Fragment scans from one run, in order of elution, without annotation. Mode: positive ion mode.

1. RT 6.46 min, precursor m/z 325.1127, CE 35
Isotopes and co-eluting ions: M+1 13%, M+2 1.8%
**large, over 10%** 127.000, 145.008, 162.920, 252.975, 258.926, 270.957, 288.076, 288.889
**small, up to 10%** 97.093, 216.927, 223.131, 247.071, 258.039, 306.965

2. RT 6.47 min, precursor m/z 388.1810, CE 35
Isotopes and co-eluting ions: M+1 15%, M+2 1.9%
**large, over 10%** 127.115, 144.961, 163.072, 208.124, 225.993, 258.830, 288.961, 306.926, 324.095, 324.948
**small, up to 10%** 134.130, 246.734, 258.156, 342.765

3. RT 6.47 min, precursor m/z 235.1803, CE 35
**large, over 10%** 86.069
**small, up to 10%** 87.065, 217.087

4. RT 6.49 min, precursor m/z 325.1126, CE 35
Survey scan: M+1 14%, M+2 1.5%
**large, over 10%** 127.061, 144.959, 163.096, 258.896, 270.994, 288.775
**small, up to 10%** 97.052, 199.148, 217.095, 222.956, 247.111, 253.050, 258.165, 306.959

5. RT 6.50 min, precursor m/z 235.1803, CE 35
**large, over 10%** 86.044
**small, up to 10%** 172.136, 217.122

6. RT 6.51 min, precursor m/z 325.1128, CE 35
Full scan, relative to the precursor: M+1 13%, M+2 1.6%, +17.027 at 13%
**large, over 10%** 127.045, 144.976, 162.909, 252.992, 258.912, 270.963, 288.289, 288.950
**small, up to 10%** 97.096, 217.041, 222.970, 246.984, 258.169, 306.987

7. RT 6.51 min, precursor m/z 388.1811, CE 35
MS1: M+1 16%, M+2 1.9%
**large, over 10%** 127.113, 144.972, 162.975, 208.095, 226.067, 258.974, 288.855, 306.722, 324.074, 324.918
**small, up to 10%** 258.315, 270.960, 276.761, 342.766

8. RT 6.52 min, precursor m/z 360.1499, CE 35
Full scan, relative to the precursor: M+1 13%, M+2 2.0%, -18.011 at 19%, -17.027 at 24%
**large, over 10%** 289.044, 306.827, 324.809, 342.738
**small, up to 10%** 127.121, 144.916, 163.014, 180.000, 198.088, 258.982, 276.715, 288.103, 323.702, 341.889

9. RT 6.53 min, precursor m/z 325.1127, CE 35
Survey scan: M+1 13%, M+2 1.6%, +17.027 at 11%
**large, over 10%** 127.105, 145.050, 162.964, 258.860, 270.959, 288.326, 288.966
**small, up to 10%** 223.171, 246.953, 253.053, 257.917, 282.168, 287.172, 306.998

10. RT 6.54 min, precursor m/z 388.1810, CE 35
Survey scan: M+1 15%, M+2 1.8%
**large, over 10%** 127.104, 144.993, 162.920, 208.067, 226.119, 288.842, 306.979, 324.766
**small, up to 10%** 259.288, 271.091, 276.695, 306.235, 323.854, 342.374

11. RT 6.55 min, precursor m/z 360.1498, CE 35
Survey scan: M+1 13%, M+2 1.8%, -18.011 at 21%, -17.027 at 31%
**large, over 10%** 289.178, 306.825, 324.259, 324.924, 342.117, 342.872
**small, up to 10%** 127.106, 145.078, 163.096, 179.974, 198.132, 258.302, 258.974, 305.842

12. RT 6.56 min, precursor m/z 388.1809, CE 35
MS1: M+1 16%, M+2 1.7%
**large, over 10%** 127.019, 144.998, 162.966, 226.127, 258.318, 259.035, 270.984, 288.947, 306.943, 324.221, 324.884, 342.661
**small, up to 10%** 276.826, 287.292

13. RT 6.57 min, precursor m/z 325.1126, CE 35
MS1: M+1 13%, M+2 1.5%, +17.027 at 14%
**large, over 10%** 127.009, 145.051, 162.990, 258.804, 270.945, 288.174, 288.942
**small, up to 10%** 97.122, 217.050, 223.055, 246.975, 253.209, 282.040, 307.068

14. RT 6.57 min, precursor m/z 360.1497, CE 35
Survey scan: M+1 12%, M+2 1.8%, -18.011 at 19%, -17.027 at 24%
**large, over 10%** 288.838, 306.988, 324.210, 324.882, 342.853
**small, up to 10%** 127.139, 144.998, 163.012, 180.075, 198.058, 258.899, 276.841, 306.254, 342.005

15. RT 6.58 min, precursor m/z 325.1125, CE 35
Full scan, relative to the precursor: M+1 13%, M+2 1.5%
**large, over 10%** 127.037, 144.964, 162.992, 252.958, 258.872, 270.974, 288.156, 288.881
**small, up to 10%** 97.038, 216.871, 223.190, 229.024, 246.965, 307.041

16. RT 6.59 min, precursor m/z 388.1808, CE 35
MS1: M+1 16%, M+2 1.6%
**large, over 10%** 127.081, 145.165, 162.952, 208.134, 226.106, 288.197, 289.008, 324.355, 325.075
**small, up to 10%** 180.966, 259.182, 270.892, 276.738, 342.834

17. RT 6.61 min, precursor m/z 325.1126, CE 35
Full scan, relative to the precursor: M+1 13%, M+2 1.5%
**large, over 10%** 127.016, 145.123, 162.909, 253.033, 258.825, 271.009, 287.999, 288.884
**small, up to 10%** 97.001, 217.013, 222.974, 246.944, 282.019, 307.154

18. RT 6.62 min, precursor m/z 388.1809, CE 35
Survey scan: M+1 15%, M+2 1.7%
**large, over 10%** 127.120, 145.068, 162.925, 208.097, 226.053, 258.764, 288.858, 324.190, 324.818
**small, up to 10%** 271.089, 277.037, 307.308, 325.768, 342.781

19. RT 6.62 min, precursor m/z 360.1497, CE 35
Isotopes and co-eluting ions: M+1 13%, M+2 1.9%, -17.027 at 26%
**large, over 10%** 289.033, 324.163, 324.820, 342.123, 342.895
**small, up to 10%** 127.058, 145.083, 163.015, 180.039, 198.123, 258.937, 276.813, 288.361, 306.858

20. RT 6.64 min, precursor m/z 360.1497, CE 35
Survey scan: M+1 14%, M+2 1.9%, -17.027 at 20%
**large, over 10%** 289.072, 324.075, 324.823, 342.833
**small, up to 10%** 127.141, 144.943, 163.008, 180.046, 198.111, 258.809, 276.899, 306.377, 307.019, 342.140

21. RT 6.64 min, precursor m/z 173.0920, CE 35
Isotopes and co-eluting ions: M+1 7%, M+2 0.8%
**large, over 10%** 85.062, 127.095, 131.068, 144.059, 155.051
**small, up to 10%** 70.095, 86.054, 88.091, 113.084, 114.084, 132.085, 145.139, 156.138

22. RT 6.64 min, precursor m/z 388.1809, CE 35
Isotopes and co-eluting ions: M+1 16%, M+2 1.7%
**large, over 10%** 127.062, 144.945, 162.932, 208.193, 225.874, 258.895, 288.862, 306.859, 324.000, 324.884
**small, up to 10%** 270.973, 276.937, 288.106, 342.999

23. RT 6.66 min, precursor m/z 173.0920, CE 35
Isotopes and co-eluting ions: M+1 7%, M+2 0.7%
**large, over 10%** 85.068, 127.078, 131.074, 144.063, 155.084
**small, up to 10%** 70.000, 86.080, 87.994, 99.995, 113.052, 114.138, 132.076, 156.093

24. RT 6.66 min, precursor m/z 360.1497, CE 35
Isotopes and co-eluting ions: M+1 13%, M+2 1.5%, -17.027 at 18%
**large, over 10%** 289.080, 306.958, 324.099, 324.850, 342.733
**small, up to 10%** 127.090, 145.007, 153.125, 163.120, 180.037, 198.037, 259.041, 276.960, 288.279

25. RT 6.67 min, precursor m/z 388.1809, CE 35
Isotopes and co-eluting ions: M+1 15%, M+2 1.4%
**large, over 10%** 127.076, 144.949, 162.796, 208.190, 225.975, 258.723, 271.115, 276.796, 287.919, 288.997, 306.792, 324.232, 325.012
**small, up to 10%** 342.792

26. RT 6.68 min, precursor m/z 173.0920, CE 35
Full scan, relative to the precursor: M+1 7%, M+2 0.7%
**large, over 10%** 85.074, 127.080, 131.069, 144.076, 155.009
**small, up to 10%** 70.063, 100.038, 113.062, 114.072, 128.126, 132.109, 145.099, 156.112

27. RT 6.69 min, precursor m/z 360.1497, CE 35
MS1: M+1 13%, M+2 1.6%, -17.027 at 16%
**large, over 10%** 289.040, 306.924, 324.831, 342.693
**small, up to 10%** 127.157, 145.051, 153.074, 162.982, 180.041, 198.066, 259.050, 276.792, 288.218, 323.651

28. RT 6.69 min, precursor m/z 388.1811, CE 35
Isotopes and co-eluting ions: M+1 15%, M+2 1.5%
**large, over 10%** 127.045, 144.911, 162.988, 208.187, 226.055, 258.912, 288.280, 288.916, 307.021, 324.303, 324.936
**small, up to 10%** 258.266, 276.317, 370.095

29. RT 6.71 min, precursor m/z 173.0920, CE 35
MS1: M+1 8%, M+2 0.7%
**large, over 10%** 85.040, 127.051, 131.051, 144.066, 155.072
**small, up to 10%** 70.070, 88.083, 100.115, 113.011, 114.060, 128.090, 132.072, 145.151, 156.010

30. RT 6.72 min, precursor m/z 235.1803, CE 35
**large, over 10%** 86.058
**small, up to 10%** 217.149

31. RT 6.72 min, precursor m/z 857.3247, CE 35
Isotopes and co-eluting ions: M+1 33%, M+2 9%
**large, over 10%** 782.778, 825.139

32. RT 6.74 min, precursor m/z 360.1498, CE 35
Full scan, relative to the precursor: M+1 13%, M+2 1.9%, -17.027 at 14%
**large, over 10%** 288.998, 306.972, 324.150, 324.823, 342.756
**small, up to 10%** 127.131, 145.077, 152.993, 162.981, 180.048, 198.126, 258.747, 276.882, 306.229

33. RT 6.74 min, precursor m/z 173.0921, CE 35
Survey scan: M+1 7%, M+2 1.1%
**large, over 10%** 85.018, 127.071, 131.024, 144.072, 155.046
**small, up to 10%** 70.075, 113.114, 114.107, 128.073, 132.113, 145.044, 156.087

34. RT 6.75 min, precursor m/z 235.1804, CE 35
**large, over 10%** 86.028
**small, up to 10%** 87.057, 217.075

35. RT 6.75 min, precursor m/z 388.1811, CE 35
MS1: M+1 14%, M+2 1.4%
**large, over 10%** 127.022, 145.116, 162.981, 207.952, 225.942, 258.855, 271.023, 288.981, 306.837, 324.188, 324.871
**small, up to 10%** 334.783, 342.412, 369.918

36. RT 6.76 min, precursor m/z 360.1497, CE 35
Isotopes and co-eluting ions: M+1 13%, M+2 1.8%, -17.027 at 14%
**large, over 10%** 288.980, 306.836, 324.138, 324.877, 342.129, 342.908
**small, up to 10%** 127.108, 144.970, 153.093, 162.953, 180.058, 198.052, 258.953, 276.824

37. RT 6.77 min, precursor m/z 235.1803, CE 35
**large, over 10%** 86.069

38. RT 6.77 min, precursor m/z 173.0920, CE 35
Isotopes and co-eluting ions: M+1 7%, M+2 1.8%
**large, over 10%** 85.012, 127.103, 131.044, 144.081, 154.999
**small, up to 10%** 70.078, 86.086, 88.057, 100.065, 113.080, 114.053, 128.060, 132.048, 156.041

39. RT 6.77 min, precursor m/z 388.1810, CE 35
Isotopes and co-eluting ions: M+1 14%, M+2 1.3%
**large, over 10%** 127.096, 144.876, 163.099, 208.066, 226.008, 259.121, 289.013, 306.969, 324.906
**small, up to 10%** 270.983, 306.073, 335.053, 352.876, 370.320

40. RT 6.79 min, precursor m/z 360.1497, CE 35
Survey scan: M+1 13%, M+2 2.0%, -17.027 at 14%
**large, over 10%** 288.941, 306.936, 324.726, 342.744
**small, up to 10%** 127.114, 145.024, 162.959, 180.024, 198.176, 259.028, 276.866, 323.111, 323.944, 341.985

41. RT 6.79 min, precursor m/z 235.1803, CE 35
**large, over 10%** 86.074
**small, up to 10%** 87.056

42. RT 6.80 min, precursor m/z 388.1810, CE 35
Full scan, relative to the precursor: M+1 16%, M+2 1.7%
**large, over 10%** 126.996, 145.035, 162.931, 208.122, 226.207, 259.063, 288.973, 306.972, 324.868, 334.927, 366.878
**small, up to 10%** 324.066, 369.228, 370.263

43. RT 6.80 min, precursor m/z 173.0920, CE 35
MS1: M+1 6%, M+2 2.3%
**large, over 10%** 85.120, 127.075, 131.042, 143.996, 155.062
**small, up to 10%** 99.948, 113.147, 114.107, 156.113

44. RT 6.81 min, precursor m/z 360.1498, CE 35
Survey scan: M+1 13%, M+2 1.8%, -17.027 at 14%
**large, over 10%** 288.969, 307.002, 323.999, 324.777, 342.222, 342.872
**small, up to 10%** 127.001, 144.971, 163.119, 180.048, 198.125, 258.746, 276.752, 288.361

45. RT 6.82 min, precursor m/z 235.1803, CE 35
**large, over 10%** 86.044
**small, up to 10%** 87.098

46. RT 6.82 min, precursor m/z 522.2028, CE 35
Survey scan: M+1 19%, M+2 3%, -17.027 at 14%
**large, over 10%** 288.980, 324.267, 324.930, 342.034, 342.778, 486.786, 503.580, 504.600
**small, up to 10%** 163.003, 306.737, 438.454, 468.684, 485.421, 486.023

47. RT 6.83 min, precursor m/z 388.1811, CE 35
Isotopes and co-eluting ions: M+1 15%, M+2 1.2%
**large, over 10%** 126.994, 144.935, 162.905, 208.124, 225.988, 258.850, 270.976, 288.341, 289.022, 306.877, 324.157, 324.937, 334.690, 370.145

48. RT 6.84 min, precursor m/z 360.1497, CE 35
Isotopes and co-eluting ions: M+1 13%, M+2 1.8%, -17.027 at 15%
**large, over 10%** 288.844, 323.843, 324.812, 342.806
**small, up to 10%** 127.134, 145.008, 162.906, 180.051, 198.109, 258.889, 276.835, 306.195, 306.894, 341.818

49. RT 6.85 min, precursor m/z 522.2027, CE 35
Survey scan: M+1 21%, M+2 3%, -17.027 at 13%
**large, over 10%** 324.872, 341.953, 342.710, 486.735, 504.518
**small, up to 10%** 162.952, 271.148, 288.939, 306.872, 420.851, 438.416, 450.870, 468.559, 503.127

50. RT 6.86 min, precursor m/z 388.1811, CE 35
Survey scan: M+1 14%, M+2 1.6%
**large, over 10%** 127.075, 144.962, 162.877, 208.111, 226.001, 288.289, 289.012, 306.789, 324.084, 324.973, 370.127
**small, up to 10%** 335.068, 368.135, 369.189

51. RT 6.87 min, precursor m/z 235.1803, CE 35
**large, over 10%** 86.052
**small, up to 10%** 87.106

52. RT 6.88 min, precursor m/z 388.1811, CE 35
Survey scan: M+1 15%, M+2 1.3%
**large, over 10%** 127.055, 144.902, 163.173, 208.137, 226.034, 258.950, 288.905, 306.876, 324.316, 324.931, 334.919, 366.982, 369.075, 370.085

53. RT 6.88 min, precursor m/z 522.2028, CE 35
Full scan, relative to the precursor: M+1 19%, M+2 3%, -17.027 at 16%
**large, over 10%** 152.943, 283.339, 314.246, 315.180, 325.029, 342.660, 439.859, 459.196, 487.048, 504.292
**small, up to 10%** 288.860, 344.702, 505.380, 513.283

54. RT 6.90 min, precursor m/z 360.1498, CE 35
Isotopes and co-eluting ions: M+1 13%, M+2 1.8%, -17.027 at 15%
**large, over 10%** 288.936, 306.899, 323.917, 324.823, 342.739
**small, up to 10%** 127.077, 144.954, 163.069, 180.016, 198.081, 259.074, 276.752, 288.060, 341.779

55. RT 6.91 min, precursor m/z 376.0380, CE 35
**large, over 10%** 308.012
**small, up to 10%** 309.005

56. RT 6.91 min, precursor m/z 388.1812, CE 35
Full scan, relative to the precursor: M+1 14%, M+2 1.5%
**large, over 10%** 127.150, 144.954, 163.018, 226.017, 289.056, 324.219, 324.876, 334.760, 370.069
**small, up to 10%** 191.085, 259.031, 271.013, 306.995, 351.965

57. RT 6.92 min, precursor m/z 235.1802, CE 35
**large, over 10%** 86.072
**small, up to 10%** 87.072

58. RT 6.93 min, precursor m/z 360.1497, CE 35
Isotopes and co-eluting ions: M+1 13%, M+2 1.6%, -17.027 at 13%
**large, over 10%** 288.916, 307.031, 324.111, 324.873, 342.211, 342.955
**small, up to 10%** 127.164, 145.013, 163.027, 180.040, 198.083, 258.779, 276.791, 306.334

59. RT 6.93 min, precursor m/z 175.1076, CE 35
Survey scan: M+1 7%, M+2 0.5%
**large, over 10%** 111.983, 128.960, 157.067
**small, up to 10%** 70.021, 88.100, 113.114, 115.116, 116.054, 121.976, 130.078, 132.128, 140.112, 158.133

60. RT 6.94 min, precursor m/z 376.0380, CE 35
**large, over 10%** 307.949

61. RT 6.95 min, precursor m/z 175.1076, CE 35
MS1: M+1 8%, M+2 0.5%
**large, over 10%** 112.017, 129.018, 157.062
**small, up to 10%** 70.013, 88.106, 113.125, 115.060, 116.099, 130.077, 132.060, 139.038, 139.841, 158.142

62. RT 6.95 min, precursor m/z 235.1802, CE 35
**large, over 10%** 86.064
**small, up to 10%** 87.150

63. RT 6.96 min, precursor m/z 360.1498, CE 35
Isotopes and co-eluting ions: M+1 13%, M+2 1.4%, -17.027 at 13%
**large, over 10%** 288.858, 324.001, 324.802, 342.176, 342.870
**small, up to 10%** 127.136, 162.979, 180.044, 198.075, 258.784, 276.864, 306.222, 306.991, 341.238

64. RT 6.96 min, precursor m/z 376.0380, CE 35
**large, over 10%** 307.997
**small, up to 10%** 308.954

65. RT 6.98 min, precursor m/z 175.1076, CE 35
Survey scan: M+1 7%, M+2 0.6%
**large, over 10%** 112.032, 129.033, 157.075
**small, up to 10%** 70.067, 113.128, 130.111, 140.012, 158.192

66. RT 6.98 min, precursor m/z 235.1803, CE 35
**large, over 10%** 86.064
**small, up to 10%** 87.143

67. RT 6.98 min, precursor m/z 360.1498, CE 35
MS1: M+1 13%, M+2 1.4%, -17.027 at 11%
**large, over 10%** 289.124, 307.019, 324.161, 325.002, 342.726
**small, up to 10%** 127.077, 144.963, 162.917, 180.048, 198.177, 245.302, 258.984, 276.828, 306.221

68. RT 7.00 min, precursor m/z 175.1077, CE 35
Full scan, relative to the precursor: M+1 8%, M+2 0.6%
**large, over 10%** 112.023, 128.976, 157.140
**small, up to 10%** 70.061, 113.121, 116.076, 130.070, 139.841, 158.088

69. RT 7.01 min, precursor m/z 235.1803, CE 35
**large, over 10%** 86.040
**small, up to 10%** 87.146

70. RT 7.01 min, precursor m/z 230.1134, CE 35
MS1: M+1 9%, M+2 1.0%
**large, over 10%** 101.056, 167.076, 212.141, 213.132
**small, up to 10%** 102.076, 183.936, 186.147, 194.006

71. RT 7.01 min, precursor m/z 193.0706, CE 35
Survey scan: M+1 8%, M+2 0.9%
**large, over 10%** 128.991, 146.873
**small, up to 10%** 87.101, 101.118, 148.132, 151.997, 156.846, 158.113, 163.991, 164.857, 174.045, 175.063, 176.045

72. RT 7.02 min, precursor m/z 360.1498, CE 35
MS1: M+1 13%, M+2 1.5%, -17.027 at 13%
**large, over 10%** 288.911, 306.841, 324.110, 324.843, 342.299, 342.985
**small, up to 10%** 127.064, 144.982, 162.978, 180.128, 183.086, 198.084, 276.810, 287.906

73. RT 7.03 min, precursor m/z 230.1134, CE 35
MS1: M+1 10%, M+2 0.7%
**large, over 10%** 101.025, 167.072, 212.113, 213.148
**small, up to 10%** 102.081, 183.965, 186.161

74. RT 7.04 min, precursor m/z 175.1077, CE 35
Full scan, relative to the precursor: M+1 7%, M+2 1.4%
**large, over 10%** 112.031, 128.929, 130.042, 134.096, 157.099
**small, up to 10%** 70.007, 71.055, 113.095, 115.128, 116.061, 117.087, 131.139, 158.145, 159.085

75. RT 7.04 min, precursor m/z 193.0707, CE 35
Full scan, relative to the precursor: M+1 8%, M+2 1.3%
**large, over 10%** 129.036, 146.078, 146.953
**small, up to 10%** 87.094, 101.104, 148.037, 151.079, 152.060, 158.136, 164.183, 164.911, 174.075, 175.081, 176.077

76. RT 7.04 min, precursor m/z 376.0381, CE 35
**large, over 10%** 307.933

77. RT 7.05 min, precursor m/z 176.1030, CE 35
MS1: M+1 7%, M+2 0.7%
**large, over 10%** 130.058, 131.051, 134.081, 159.069
**small, up to 10%** 70.075, 71.017, 88.087, 112.041, 117.112, 135.144, 140.906, 157.204, 158.161

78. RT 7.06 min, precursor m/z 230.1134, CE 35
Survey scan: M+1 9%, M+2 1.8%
**large, over 10%** 101.045, 212.100, 213.144
**small, up to 10%** 73.067, 102.131, 130.080, 167.106, 168.099, 183.911, 186.103

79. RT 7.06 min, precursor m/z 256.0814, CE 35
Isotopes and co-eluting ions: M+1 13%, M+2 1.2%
**large, over 10%** 124.032
**small, up to 10%** 125.024

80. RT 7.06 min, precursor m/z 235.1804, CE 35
**large, over 10%** 86.062
**small, up to 10%** 87.098, 218.145

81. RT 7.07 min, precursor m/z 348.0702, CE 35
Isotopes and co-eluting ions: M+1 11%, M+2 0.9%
**large, over 10%** 136.021
**small, up to 10%** 119.077, 216.143, 330.122

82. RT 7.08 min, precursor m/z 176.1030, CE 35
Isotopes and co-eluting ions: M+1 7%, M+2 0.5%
**large, over 10%** 130.126, 131.115, 134.068, 141.081, 159.036
**small, up to 10%** 70.084, 70.982, 88.119, 95.028, 112.036, 117.018, 135.155, 157.155, 160.159

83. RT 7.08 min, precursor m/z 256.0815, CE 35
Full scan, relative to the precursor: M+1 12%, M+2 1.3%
**large, over 10%** 124.026
**small, up to 10%** 125.076

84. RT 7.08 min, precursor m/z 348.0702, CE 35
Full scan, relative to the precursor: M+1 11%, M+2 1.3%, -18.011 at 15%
**large, over 10%** 136.013
**small, up to 10%** 119.046, 137.086, 175.178, 216.179, 330.234

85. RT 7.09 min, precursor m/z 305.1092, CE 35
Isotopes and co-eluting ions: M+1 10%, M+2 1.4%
**large, over 10%** 143.065, 144.062

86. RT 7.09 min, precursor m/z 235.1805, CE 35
**large, over 10%** 86.066

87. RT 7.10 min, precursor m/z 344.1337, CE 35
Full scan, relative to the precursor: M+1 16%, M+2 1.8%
**large, over 10%** 165.072, 182.052
**small, up to 10%** 136.092, 224.119, 326.138

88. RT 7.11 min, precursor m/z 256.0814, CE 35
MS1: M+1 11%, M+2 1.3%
**large, over 10%** 124.047
**small, up to 10%** 125.022

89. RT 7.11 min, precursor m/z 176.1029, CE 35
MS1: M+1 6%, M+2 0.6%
**large, over 10%** 112.000, 128.969, 130.090, 131.082, 134.096, 140.969, 159.137
**small, up to 10%** 70.037, 70.994, 87.981, 116.095, 117.072, 157.023, 158.079

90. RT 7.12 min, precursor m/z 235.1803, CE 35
**large, over 10%** 86.050

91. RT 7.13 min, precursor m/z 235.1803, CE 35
**large, over 10%** 86.038
**small, up to 10%** 87.046, 218.197

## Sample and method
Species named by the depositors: Cucurbita maxima
Instrument: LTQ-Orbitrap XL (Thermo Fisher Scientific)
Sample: tissue: fruit; organism: Cucurbita maxima; isolate: KDRI2022_SE67_CM0001; treatment: boiled
Dataset: LC-MS analysis of boiled squash
Repository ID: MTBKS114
